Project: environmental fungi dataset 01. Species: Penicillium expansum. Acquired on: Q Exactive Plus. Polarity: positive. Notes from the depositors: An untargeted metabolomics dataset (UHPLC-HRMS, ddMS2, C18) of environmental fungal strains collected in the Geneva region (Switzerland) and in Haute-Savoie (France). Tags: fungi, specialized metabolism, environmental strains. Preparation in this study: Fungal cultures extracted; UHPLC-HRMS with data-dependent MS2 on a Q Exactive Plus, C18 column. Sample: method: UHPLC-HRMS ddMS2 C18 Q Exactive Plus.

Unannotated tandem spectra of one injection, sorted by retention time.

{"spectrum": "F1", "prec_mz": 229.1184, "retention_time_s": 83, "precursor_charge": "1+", "productMz": [211.1077,116.0709,141.1023,86.0971,85.0403,70.0659,113.1077,169.0972,113.0349,69.0706,229.1193,96.0812,201.1231,84.0815,73.0403], "h": [100,75,61,58,26,21,15,15,9,9,8,7,4,3,3]}

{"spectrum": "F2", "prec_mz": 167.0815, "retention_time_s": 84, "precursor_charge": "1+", "productMz": [167.0815,121.0763,149.0710,122.0841,139.0183,84.9603,123.0920,149.0235,108.0688,139.0867,121.0082,102.9706,80.0501,79.0547,149.0463], "h": [100,41,28,16,9,6,5,4,4,4,3,2,1,1,1]}

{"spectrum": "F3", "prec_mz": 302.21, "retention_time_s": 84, "productMz": [86.0971,185.1649,72.0815,213.1595,70.0659,65.9848,199.1810,189.1230,84.0815,227.1756,302.2083,69.0705,55.0550,116.0708], "h": [100,67,56,52,17,13,12,12,11,8,8,3,3,3]}

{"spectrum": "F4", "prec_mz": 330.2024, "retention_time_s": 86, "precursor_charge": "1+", "productMz": [70.0659,217.1183,330.2023,86.0971,116.0709,211.1443,183.1490,215.1393,312.1928,69.0705,199.1080,72.0814,66.9486,106.0502,84.0812,187.1443], "h": [100,61,45,26,17,11,7,4,4,4,3,3,3,3,3,2]}

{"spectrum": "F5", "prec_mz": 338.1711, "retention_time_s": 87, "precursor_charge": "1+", "productMz": [120.0810,219.1128,191.1177,320.1609,173.0918,72.0815,338.1717,191.1025,74.0607,103.0544,182.0810,70.0657,130.0503,136.0763,84.0813,102.0556], "h": [100,33,25,17,12,12,8,5,5,4,4,4,3,3,3,2]}

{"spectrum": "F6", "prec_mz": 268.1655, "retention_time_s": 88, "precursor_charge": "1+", "productMz": [268.1655,209.1284,226.1549,125.0711,70.0659,84.0814,126.0917,181.1334,154.0735,112.0757,136.0616,250.1555,72.0812], "h": [100,94,40,35,30,22,6,5,5,4,2,2,2]}

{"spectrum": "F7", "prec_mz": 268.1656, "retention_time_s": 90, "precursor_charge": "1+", "productMz": [268.1654,209.1284,226.1549,125.0711,70.0659,84.0814,181.1334,110.0715,126.0915,86.0969,136.0618,154.0738,72.0814,153.0662], "h": [100,77,36,27,24,19,4,4,4,4,3,2,2,2]}

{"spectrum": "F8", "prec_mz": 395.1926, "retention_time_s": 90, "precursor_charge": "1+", "productMz": [120.0810,166.0862,377.1819,395.1920,83.0610,84.0451,140.0706,184.1081,74.0608,378.1661,212.1026,230.1128,185.0920,112.0760,56.0503,101.0712,213.0871,267.1338], "h": [100,87,66,60,44,39,38,29,29,27,23,22,15,13,9,8,8,7]}

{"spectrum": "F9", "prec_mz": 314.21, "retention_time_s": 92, "productMz": [70.0659,314.2073,215.1389,169.1335,197.1286,72.0815,86.0969,116.0706,84.0811,217.1543,253.9987], "h": [100,38,36,29,28,20,4,4,4,3,3]}

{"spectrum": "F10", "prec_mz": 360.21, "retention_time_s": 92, "productMz": [86.0970,227.1753,199.1804,360.2139,247.1290,69.0706,70.0658,129.1024], "h": [100,39,31,12,9,6,4,2]}

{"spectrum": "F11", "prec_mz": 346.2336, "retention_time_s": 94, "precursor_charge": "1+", "productMz": [86.0970,199.1804,227.1752,72.0815,229.1182,201.1229,69.0705,70.0658,328.2231,84.0450,233.1131,346.2342,102.0554,233.1494,55.0550,118.0864,84.0815], "h": [100,39,37,26,22,9,7,6,5,4,4,4,4,3,3,3,3]}

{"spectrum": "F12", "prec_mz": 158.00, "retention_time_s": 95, "productMz": [125.0027,97.0081,106.9923,78.9977,143.0733,139.0182,158.0028,102.0916], "h": [100,52,28,15,4,4,3,2]}

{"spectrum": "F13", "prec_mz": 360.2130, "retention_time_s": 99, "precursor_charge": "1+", "productMz": [86.0970,227.1752,199.1804,360.2126,247.1285,70.0658,72.0815,84.0813], "h": [100,46,39,15,9,4,2,2]}

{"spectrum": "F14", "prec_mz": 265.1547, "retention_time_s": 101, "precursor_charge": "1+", "productMz": [72.0815,120.0809,166.0862,265.1547,55.0551,70.0658], "h": [100,15,15,8,7,3]}

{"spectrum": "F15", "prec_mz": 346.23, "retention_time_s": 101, "productMz": [86.0970,227.1752,199.1805,72.0815,70.0658,247.1281,328.2220,69.0706,201.1236,84.0816,346.2343,58.0659,84.0450,116.0709,215.1034,215.1394], "h": [100,43,39,19,11,10,8,6,6,5,5,5,5,4,2,2]}

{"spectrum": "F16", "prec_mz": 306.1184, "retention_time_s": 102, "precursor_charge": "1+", "productMz": [260.1128,86.0971,242.1022,70.0659,69.0706,224.0915,288.1075,174.0402,196.0962,138.0182,206.0812,156.0293,129.0184,132.1020,72.0815,214.1077,150.0180,84.0813], "h": [100,73,68,28,28,27,21,21,18,15,14,12,12,11,10,10,8,5]}

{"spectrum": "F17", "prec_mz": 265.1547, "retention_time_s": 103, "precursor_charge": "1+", "productMz": [72.0815,166.0862,120.0809,55.0551,265.1546], "h": [100,15,10,9,8]}

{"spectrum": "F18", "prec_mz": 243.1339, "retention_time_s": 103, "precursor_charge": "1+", "productMz": [86.0970,197.1284,84.0450,225.1233,129.0659,141.0657,243.1337,70.0658,69.0707,215.1384,84.0814,105.0703], "h": [100,90,58,53,17,7,6,5,5,3,2,2]}

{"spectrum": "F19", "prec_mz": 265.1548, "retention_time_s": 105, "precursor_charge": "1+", "productMz": [72.0815,166.0862,120.0809,55.0550,265.1553,70.0658,86.0969,116.0709,84.0814], "h": [100,15,14,8,8,5,3,2,2]}

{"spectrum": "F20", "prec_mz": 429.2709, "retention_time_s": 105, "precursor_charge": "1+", "productMz": [203.1025,70.0658,86.0970,199.1806,84.0449,217.1187,98.9847,227.1759,157.1338,84.0813,314.1710,72.0814,229.1553], "h": [100,73,38,8,4,4,4,3,3,3,3,2,2]}

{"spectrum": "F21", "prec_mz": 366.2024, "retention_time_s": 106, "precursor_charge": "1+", "productMz": [86.0970,157.1335,185.1284,182.0811,136.0757,120.0810,366.2029,69.0706,165.0546,261.1592,70.0658,233.1648,123.0440,119.0492,253.1189], "h": [100,78,60,20,11,11,8,6,6,4,3,3,3,2,2]}

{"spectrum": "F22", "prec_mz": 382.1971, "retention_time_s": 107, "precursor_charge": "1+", "productMz": [86.0970,201.1232,382.1981,269.1131,182.0812,173.1284,136.0757,165.0545,60.0452,69.0706,70.0658,110.0716,223.1080,123.0443,65.9435,72.0815,65.9474,364.1871], "h": [100,54,37,34,28,25,24,11,10,10,9,8,5,5,3,3,3,3]}

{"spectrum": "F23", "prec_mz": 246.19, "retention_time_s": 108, "productMz": [86.0970,87.1003,246.1902,69.0707,70.0739,120.0809,70.0659,85.0289,132.1018,133.1055], "h": [100,62,11,7,5,5,4,4,2,2]}

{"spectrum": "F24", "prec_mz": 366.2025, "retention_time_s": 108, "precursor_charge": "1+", "productMz": [86.0970,157.1336,185.1284,182.0811,136.0757,366.2027,120.0810,165.0549,69.0705,233.1649,123.0444,261.1601,70.0659], "h": [100,81,62,22,11,11,10,6,6,3,3,3,3]}

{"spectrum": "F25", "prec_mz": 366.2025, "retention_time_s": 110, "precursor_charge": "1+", "productMz": [86.0970,157.1336,185.1285,120.0810,182.0812,70.0658,366.2031,233.1647,261.1597,136.0757,165.0546,65.9556,69.0706,72.0814,84.0815,253.1196], "h": [100,62,61,32,22,14,13,13,12,11,8,6,5,5,4,2]}

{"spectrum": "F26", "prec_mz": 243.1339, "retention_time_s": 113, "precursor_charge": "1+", "productMz": [86.0970,84.0450,197.1285,132.1020,243.1339,70.0659,141.0658,129.0659,225.1234,84.0813,56.0503], "h": [100,85,74,71,26,9,6,6,5,4,3]}

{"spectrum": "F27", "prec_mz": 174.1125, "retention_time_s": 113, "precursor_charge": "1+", "productMz": [86.0971,132.1020,128.1071], "h": [100,30,24]}

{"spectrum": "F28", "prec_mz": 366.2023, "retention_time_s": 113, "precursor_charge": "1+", "productMz": [86.0970,157.1336,185.1284,120.0810,182.0812,70.0659,136.0755,261.1592,366.2068,233.1645,165.0549,72.0815,110.0717,348.1896,69.0703,84.0813,129.1019], "h": [100,63,52,27,17,13,11,9,9,8,5,4,4,3,3,2,2]}

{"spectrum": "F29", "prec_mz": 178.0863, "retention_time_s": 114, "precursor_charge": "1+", "productMz": [160.0757,132.0809,178.0865,119.0494,91.0547,132.0445,58.0660,142.0653,118.0654,115.0545,88.0222], "h": [100,25,23,17,16,14,8,7,5,4,3]}

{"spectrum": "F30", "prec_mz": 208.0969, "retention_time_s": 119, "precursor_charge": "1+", "productMz": [108.0448,180.1019,101.0601,120.0810,55.0551,80.0501,208.0966,122.0602,162.0913,150.0914,148.0757,83.0498,94.0656,59.0500,184.9694,86.0970,134.0963,190.0856], "h": [100,63,58,41,33,31,31,31,22,19,16,16,10,9,8,5,5,3]}

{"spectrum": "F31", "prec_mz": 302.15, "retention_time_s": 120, "productMz": [159.0916,285.1232,132.0809,70.0658,72.0815,302.1501,86.0970,170.0600,130.0652,171.1126,114.0552,116.0709,284.1113,144.0809,143.1178,185.1285,157.1338,171.0763], "h": [100,90,48,48,38,34,27,20,20,20,19,19,18,16,13,10,7,7]}

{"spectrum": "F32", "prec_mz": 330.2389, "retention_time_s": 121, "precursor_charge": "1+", "productMz": [72.0815,171.1490,199.1440,86.0970,185.1648,213.1598,70.0658,55.0550,330.2383,231.1704,66.0889,116.0707,84.0811,132.1018], "h": [100,37,34,29,16,16,9,6,6,6,5,3,3,3]}

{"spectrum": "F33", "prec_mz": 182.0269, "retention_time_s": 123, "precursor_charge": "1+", "productMz": [182.0269,164.0164,136.0216,139.9821,116.9665,86.0064,124.0217,152.0164,130.9821,136.0757,65.9275,129.9958,158.9767,79.0186], "h": [100,69,11,6,6,5,5,3,3,3,3,3,2,2]}

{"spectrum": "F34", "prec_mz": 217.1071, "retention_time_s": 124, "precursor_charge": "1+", "productMz": [217.1068,173.0808,155.0702,111.0444,83.0498,129.0547,89.0602,101.0601,55.0551,199.0964,113.0600,127.0755,87.0447,89.0237,99.0446,59.0500,85.0655,83.0863], "h": [100,97,85,66,37,21,18,16,13,12,6,6,3,3,3,3,2,2]}

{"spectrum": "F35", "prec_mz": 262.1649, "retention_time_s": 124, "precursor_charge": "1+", "productMz": [120.0810,216.1221,121.0846,68.0502,86.0971,84.0815,70.0658,244.1158,69.0536,188.1269,166.0862,220.1186,58.0659,105.0333,198.1122], "h": [100,51,48,27,21,21,20,16,9,6,6,5,5,4,4]}

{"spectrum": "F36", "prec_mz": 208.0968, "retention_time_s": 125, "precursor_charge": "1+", "productMz": [120.0810,166.0863,162.0913,184.9694,108.0446,103.0546,101.0603,180.1019,208.0952], "h": [100,30,17,5,5,3,3,3,2]}

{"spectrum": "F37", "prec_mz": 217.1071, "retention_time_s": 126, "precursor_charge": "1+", "productMz": [173.0809,217.1071,155.0703,111.0444,83.0498,55.0551,101.0602,89.0603,129.0547,199.0965,127.0754,113.0602,89.0237,67.0549,59.0500,99.0446,85.0654,87.0445], "h": [100,95,92,81,40,22,19,16,15,11,7,5,3,3,3,3,3,3]}

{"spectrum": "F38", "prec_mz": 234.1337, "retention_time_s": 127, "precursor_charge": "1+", "productMz": [217.1071,173.0809,155.0703,111.0444,83.0498,101.0602,55.0551,129.0549,199.0967,89.0602], "h": [100,34,24,22,13,7,6,6,5,4]}

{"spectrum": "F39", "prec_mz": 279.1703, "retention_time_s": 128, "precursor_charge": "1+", "productMz": [120.0810,86.0971,279.1703,166.0862,103.0546,132.1020,233.1645,149.0237], "h": [100,79,19,12,5,3,3,2]}

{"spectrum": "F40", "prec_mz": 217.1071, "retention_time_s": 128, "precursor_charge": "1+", "productMz": [173.0809,217.1070,155.0703,111.0444,83.0498,55.0551,129.0549,89.0603,101.0602,199.0968,100.0397,127.0753,113.0599,175.0863,89.0238,59.0499,118.0652,83.0860], "h": [100,94,84,68,35,20,18,18,16,10,7,6,5,5,3,3,3,3]}

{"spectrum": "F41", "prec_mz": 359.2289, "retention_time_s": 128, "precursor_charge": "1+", "productMz": [86.0971,228.1344,200.1396,359.2298,70.0659,246.1451,116.0710,87.0559,69.0707,141.1024,183.1130,229.1185,211.1080,342.2034,110.0240,155.1179,166.0869,212.0922], "h": [100,47,26,26,12,12,10,9,7,7,7,6,6,5,5,5,4,4]}

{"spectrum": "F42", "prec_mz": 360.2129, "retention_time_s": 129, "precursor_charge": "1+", "productMz": [86.0970,201.1233,229.1181,247.1285,360.2139,70.0658,69.0706,132.1020,88.0398,156.1019,183.1126,141.1026,87.1002,66.0510,228.1351,120.0811,98.0241,72.0814], "h": [100,75,62,13,13,11,11,11,10,7,6,5,5,4,3,3,3,3]}

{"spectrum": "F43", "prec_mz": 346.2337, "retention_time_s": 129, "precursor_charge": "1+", "productMz": [215.1390,187.1440,86.0970,74.0607,346.2339,233.1496,142.1227,101.0713,70.0657,56.0503,132.1021,69.0707,84.0449,72.0814,143.1182,328.2233,245.1866], "h": [100,100,85,30,22,19,13,10,8,7,7,6,5,4,4,4,4]}

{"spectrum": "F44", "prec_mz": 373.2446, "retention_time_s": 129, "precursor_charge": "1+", "productMz": [86.0970,242.1498,373.2448,84.0450,131.1180,83.0609,243.1342,69.0706,132.1018,225.1235,70.0658,197.1289,260.1607,355.2346,196.1440,356.2173,72.0814], "h": [100,53,33,12,12,9,8,7,7,6,6,5,5,4,3,3,3]}

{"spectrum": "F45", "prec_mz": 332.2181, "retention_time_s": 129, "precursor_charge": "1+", "productMz": [86.0970,173.1284,201.1233,219.1339,60.0452,332.2180,132.1020,87.0559,69.0707,128.1071,70.0659,314.2062,66.0652], "h": [100,80,70,24,16,15,13,6,6,5,2,2,2]}

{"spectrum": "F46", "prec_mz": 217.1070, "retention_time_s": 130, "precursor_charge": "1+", "productMz": [217.1070,173.0809,155.0703,111.0444,83.0498,129.0548,89.0603,55.0551,101.0602,199.0970,127.0755,113.0601,100.0398,89.0239,85.0654,99.0446,87.0446,59.0501], "h": [100,96,88,65,34,20,19,19,17,11,6,5,4,4,3,3,3,3]}

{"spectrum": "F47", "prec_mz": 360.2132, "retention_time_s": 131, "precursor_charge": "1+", "productMz": [86.0971,229.1184,201.1235,360.2147,70.0659,247.1277,132.1021,183.1128,88.0400,69.0707,72.0815,156.1020,141.1021,120.0811,84.0814], "h": [100,60,55,18,13,13,12,8,7,7,6,5,4,4,2]}

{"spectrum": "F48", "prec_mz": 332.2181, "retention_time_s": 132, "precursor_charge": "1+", "productMz": [86.0971,201.1234,173.1286,219.1340,332.2182,132.1020,60.0452,314.2062,70.0659,87.0559,155.1177,120.0814,69.0706,128.1072], "h": [100,62,51,32,18,14,14,6,4,4,3,3,2,2]}

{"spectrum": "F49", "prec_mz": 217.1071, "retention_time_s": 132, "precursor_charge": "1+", "productMz": [173.0809,217.1070,155.0703,111.0444,83.0498,129.0548,89.0603,101.0602,55.0551,199.0965,127.0756,113.0599,85.0656,70.0659,89.0239,87.0446,83.0861,59.0501], "h": [100,98,85,64,37,21,18,17,16,12,6,5,3,3,3,2,2,2]}

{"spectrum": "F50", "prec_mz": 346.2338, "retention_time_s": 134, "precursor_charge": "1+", "productMz": [86.0970,215.1390,187.1440,74.0608,233.1495,346.2339,142.1227,328.2231,132.1018,152.1070,169.1337,197.1284,70.0659,56.0504,243.1344,125.1077,72.0814,69.0705], "h": [100,82,41,35,33,24,17,14,12,8,7,5,5,5,4,4,4,2]}

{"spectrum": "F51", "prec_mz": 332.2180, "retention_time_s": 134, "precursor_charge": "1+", "productMz": [86.0970,201.1233,173.1285,219.1339,132.1020,60.0452,332.2181,70.0658,66.0581,314.2076,69.0708,128.1071,72.0815], "h": [100,54,47,27,14,13,13,9,7,5,3,3,3]}

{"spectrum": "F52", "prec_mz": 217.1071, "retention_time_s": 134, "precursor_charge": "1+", "productMz": [217.1068,173.0809,155.0703,111.0444,83.0498,129.0548,55.0551,89.0603,101.0602,199.0961,127.0757,65.9490,113.0599,70.0657,147.0650,89.0237,59.0499,98.0604], "h": [100,98,83,64,33,21,18,17,15,9,5,5,4,3,3,3,3,3]}

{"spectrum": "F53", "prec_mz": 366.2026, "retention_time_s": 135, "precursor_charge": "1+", "productMz": [86.0970,173.1284,201.1233,120.0810,166.0862,253.1182,60.0452,366.2003,70.0658,128.1068,69.0705,87.0557,253.1515,72.0814,207.1134,116.0708,154.0837], "h": [100,91,77,39,30,20,18,17,10,7,7,6,5,5,4,2,2]}

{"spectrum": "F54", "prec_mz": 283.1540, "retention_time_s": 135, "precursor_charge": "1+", "productMz": [283.1538,237.1485,247.1327,265.1432,133.1012,105.0704,93.0705,91.0547,219.1378,229.1227,115.0393,135.0805,69.0342,87.0445,201.1269,131.0855,79.0549,117.0699], "h": [100,88,71,67,45,41,41,36,32,28,26,25,25,24,23,20,18,17]}

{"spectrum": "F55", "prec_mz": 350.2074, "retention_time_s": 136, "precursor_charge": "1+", "productMz": [86.0971,157.1336,185.1285,120.0810,166.0863,70.0658,350.2079,237.1227,219.1138,191.1179,130.0654,69.0707], "h": [100,60,59,36,23,12,10,8,8,6,5,5]}

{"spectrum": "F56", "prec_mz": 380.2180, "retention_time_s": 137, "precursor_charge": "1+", "productMz": [215.1389,86.0970,187.1440,120.0810,380.2185,74.0607,267.1337,166.0863,142.1226,221.1281,249.1234,70.0658,362.2076,152.1066,56.0504,158.0968,169.1337,101.0713], "h": [100,92,53,45,39,37,29,27,24,14,14,11,11,9,8,5,5,4]}

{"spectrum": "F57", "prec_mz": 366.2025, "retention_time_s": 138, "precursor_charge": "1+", "productMz": [86.0970,207.1129,120.0810,173.1284,201.1232,235.1075,166.0863,60.0452,70.0658,366.1990,87.0558,253.1176,162.0914,144.0808,84.0814,253.1522,72.0815,69.0705], "h": [100,89,89,77,71,60,25,24,18,14,13,12,12,12,6,5,5,5]}

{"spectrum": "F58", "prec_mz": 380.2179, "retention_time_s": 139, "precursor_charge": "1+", "productMz": [187.1441,215.1390,86.0970,120.0809,380.2190,74.0607,221.1286,166.0863,249.1237,70.0659,101.0714,142.1230,56.0502,84.0449,267.1342,72.0815,58.0659,84.0815], "h": [100,91,72,35,33,32,23,18,16,16,13,12,10,9,8,4,4,4]}

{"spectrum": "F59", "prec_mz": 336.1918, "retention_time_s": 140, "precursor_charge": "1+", "productMz": [120.0810,86.0970,143.1180,205.0972,166.0862,177.1022,171.1127,336.1934,189.1231,132.1016,70.0659,103.0547,65.9803,136.0618,223.1077,84.0813], "h": [100,40,22,21,16,16,12,12,9,9,7,5,4,3,2,2]}

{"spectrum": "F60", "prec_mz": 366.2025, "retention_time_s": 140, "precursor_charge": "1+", "productMz": [173.1284,86.0970,201.1233,120.0810,166.0861,207.1134,235.1076,60.0451,70.0658,87.0558,128.1073,72.0816,219.1336,253.1170,348.1930,162.0915,84.0814,84.0451], "h": [100,67,63,47,21,18,17,15,12,10,8,5,3,3,2,2,2,2]}

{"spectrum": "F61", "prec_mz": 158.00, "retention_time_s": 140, "productMz": [125.0027,97.0081,106.9923,78.9977,139.0181,148.0185,158.0031], "h": [100,47,28,14,4,3,2]}

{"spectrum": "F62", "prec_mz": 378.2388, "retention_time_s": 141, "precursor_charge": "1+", "productMz": [86.0970,213.1597,185.1648,72.0815,378.2384,120.0810,166.0863,69.0706,265.1544,55.0551,66.0078,70.0659], "h": [100,76,54,44,13,12,7,7,6,3,3,2]}

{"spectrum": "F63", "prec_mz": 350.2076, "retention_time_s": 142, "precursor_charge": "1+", "productMz": [120.0810,86.0971,157.1337,219.1130,185.1286,191.1180,350.2079,166.0863,70.0659,203.1396,132.1019,103.0545,72.0817,84.0815], "h": [100,78,49,43,42,30,18,16,14,10,9,3,2,2]}

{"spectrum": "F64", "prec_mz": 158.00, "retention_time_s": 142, "productMz": [125.0027,97.0081,106.9924,78.9977,139.0181,158.0030,148.0185], "h": [100,48,28,16,4,3,3]}

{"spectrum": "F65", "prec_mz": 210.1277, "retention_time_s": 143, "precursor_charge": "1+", "productMz": [210.1277,154.0651,195.1044,168.0807,167.0729,182.0965,181.0884,130.0652,180.0806,194.0965,65.9138,155.0729,158.9766,169.0889,144.9610,208.1129,131.0728,116.9660], "h": [100,18,13,11,11,9,8,6,6,6,3,2,1,1,1,1,1,1]}

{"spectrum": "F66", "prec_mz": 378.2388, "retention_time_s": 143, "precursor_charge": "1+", "productMz": [86.0970,213.1596,185.1648,72.0815,120.0810,378.2390,261.1598,233.1649,69.0706,166.0863,265.1548,70.0658,247.1441,55.0550,219.1493], "h": [100,65,47,43,42,18,15,11,7,7,6,5,4,3,3]}

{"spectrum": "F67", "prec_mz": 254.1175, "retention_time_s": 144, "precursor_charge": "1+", "productMz": [254.1176,212.1070,194.0965,184.1121,209.1199,168.0808,169.0886,210.1275,208.1122,154.0653,167.0730,195.1042,193.0881,221.0838,236.1082,180.0807,181.0883,182.0968], "h": [100,21,15,12,7,7,7,6,6,4,4,4,3,3,3,2,2,2]}

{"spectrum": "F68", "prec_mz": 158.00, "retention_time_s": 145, "productMz": [125.0028,97.0081,106.9924,78.9977,139.0182,148.0184,158.0029], "h": [100,49,29,15,4,3,2]}

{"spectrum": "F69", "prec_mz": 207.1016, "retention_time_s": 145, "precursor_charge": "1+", "productMz": [207.1016,189.0910,174.0675,143.0856,137.0598,161.0959,128.0621,171.0806,145.1016,177.0548,178.0626,105.0704,151.0394,192.0784,179.1063,119.0859,151.0751,165.0914], "h": [100,20,13,6,4,3,2,2,1,1,1,1,1,1,1,1,1,1]}

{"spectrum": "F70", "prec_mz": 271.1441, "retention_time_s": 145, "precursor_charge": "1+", "productMz": [254.1176,169.0760,271.1440,215.0816,194.0966,184.1120,212.1071,225.1384,154.0652,142.0652,171.0919,168.0810,208.1120,197.0711,198.1279,209.1206,210.1286,167.0729], "h": [100,42,20,18,11,11,11,8,8,8,6,6,5,5,5,5,5,4]}

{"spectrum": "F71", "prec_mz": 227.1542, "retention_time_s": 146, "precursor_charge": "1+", "productMz": [210.1278,86.0970,227.1546,171.0916,58.0659,154.0650,168.0806,130.0654,195.1049,167.0732,185.0717,199.1812,213.0667,181.0885,198.1277,123.0806,144.0808,182.0966], "h": [100,78,54,40,30,29,17,15,12,11,10,10,9,8,8,7,6,6]}

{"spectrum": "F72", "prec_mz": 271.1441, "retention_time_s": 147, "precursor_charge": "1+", "productMz": [254.1177,169.0762,271.1443,215.0818,212.1073,194.0968,184.1122,225.1389,142.0651,171.0918,154.0653,210.1283,168.0808,208.1126,209.1196,198.1277,197.0711,167.0735], "h": [100,40,21,18,13,11,9,9,7,7,7,6,6,5,5,5,4,3]}

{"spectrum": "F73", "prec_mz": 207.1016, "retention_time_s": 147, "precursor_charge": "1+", "productMz": [207.1018,189.0912,174.0677,143.0858,137.0600,161.0960,171.0805,128.0624,105.0704,151.0392,151.0755,145.1017,177.0553,119.0859,178.0628,179.1069,133.1014,163.0753], "h": [100,20,12,5,4,2,2,2,2,1,1,1,1,1,1,1,1,1]}

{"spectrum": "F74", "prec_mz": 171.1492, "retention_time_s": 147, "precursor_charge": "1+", "productMz": [171.1493,89.0716,72.0452,83.0863,55.0551,126.9556,144.9662,69.0706,97.1015,148.0187,111.0806,154.0654,97.0083,53.9398,143.0859], "h": [100,62,53,16,12,3,3,3,2,2,2,2,2,2,2]}
